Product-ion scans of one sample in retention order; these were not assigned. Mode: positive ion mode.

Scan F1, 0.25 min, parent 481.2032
[481.2037,1.00], [391.1718,0.10], [319.1494,0.13], [305.1361,0.06], [287.1237,0.09], [272.9594,0.10], [260.9603,0.07], [256.9644,0.13], [254.9496,0.11], [239.1030,0.09]
[227.1031,0.11], [144.0658,0.07], [111.0443,0.09], [97.0286,0.13]

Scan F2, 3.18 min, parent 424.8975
[322.6906,0.06], [288.9213,0.27], [220.9349,0.52], [189.0353,0.06], [90.9767,1.00]

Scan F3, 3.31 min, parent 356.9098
[288.9221,0.27], [235.7757,0.04], [230.7668,0.04], [221.9378,0.04], [220.9348,0.57], [179.1658,0.03], [158.1871,0.05], [98.9060,0.04], [96.0188,0.03], [90.9768,1.00]

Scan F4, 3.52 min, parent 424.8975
[359.3588,0.04], [288.9225,0.34], [220.9349,0.57], [103.8887,0.04], [90.9768,1.00], [83.0803,0.04], [80.9482,0.04], [66.9294,0.03]

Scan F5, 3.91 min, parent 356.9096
[288.9221,0.25], [276.7941,0.03], [265.0664,0.03], [221.9111,0.03], [220.9349,0.51], [198.1802,0.03], [198.1711,0.03], [189.8393,0.03], [179.0203,0.03], [158.9247,0.03]
[111.1292,0.02], [90.9768,1.00]

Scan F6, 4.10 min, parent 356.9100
[288.9222,0.20], [275.8446,0.03], [220.9351,0.54], [189.2155,0.03], [90.9768,1.00], [86.0758,0.02], [81.9094,0.03], [80.9481,0.04], [69.0578,0.02], [53.0641,0.02]

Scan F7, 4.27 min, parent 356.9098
[289.9257,0.04], [288.9225,0.24], [238.9461,0.03], [220.9349,0.61], [156.0432,0.03], [154.9984,0.03], [149.8847,0.03], [149.8321,0.03], [132.8618,0.02], [100.1283,0.03]
[90.9768,1.00]

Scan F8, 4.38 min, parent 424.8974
[405.8062,0.04], [288.9220,0.37], [275.0763,0.04], [220.9350,0.61], [183.1905,0.03], [127.9970,0.03], [125.0623,0.04], [90.9768,1.00], [90.8876,0.03], [77.0471,0.03]

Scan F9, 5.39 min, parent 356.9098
[288.9223,0.19], [220.9350,0.55], [189.9544,0.03], [125.1196,0.03], [116.0532,0.06], [109.1013,0.03], [103.1151,0.02], [96.9365,0.03], [91.1232,0.02], [90.9768,1.00]
[86.9134,0.03], [81.0948,0.03], [80.9481,0.05]

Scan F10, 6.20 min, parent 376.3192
[376.3190,1.00], [361.1387,0.05], [195.1230,0.05], [193.9323,0.04], [170.9271,0.04], [152.8213,0.04], [127.0062,0.04], [123.0808,0.04], [94.1005,0.05], [93.1228,0.04]
[90.9768,0.37], [80.9480,0.08], [72.0666,0.04], [70.8882,0.04]

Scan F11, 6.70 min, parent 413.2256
[394.6895,0.08], [376.7309,0.09], [351.3257,0.08], [345.2384,0.53], [295.9608,0.09], [226.9521,0.22], [210.1989,0.08], [204.9733,0.09], [158.9646,0.34], [119.0858,0.62]
[91.8921,0.13], [90.9767,1.00], [64.9779,0.28], [62.9823,0.12]

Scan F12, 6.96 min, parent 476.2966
[266.1731,0.21], [251.1811,0.15], [250.1783,0.78], [236.1621,0.17], [221.1755,0.50], [220.1679,0.13], [206.1520,0.12], [178.1207,0.10], [150.0892,0.10], [99.9300,0.07]
[94.0266,0.22], [91.8922,0.12], [90.9769,0.53], [81.0188,1.00]

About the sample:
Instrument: Q Exactive
Sample: run type: blank
Project: U19 T1000 Serum Untargeted Metabolomics
Accession: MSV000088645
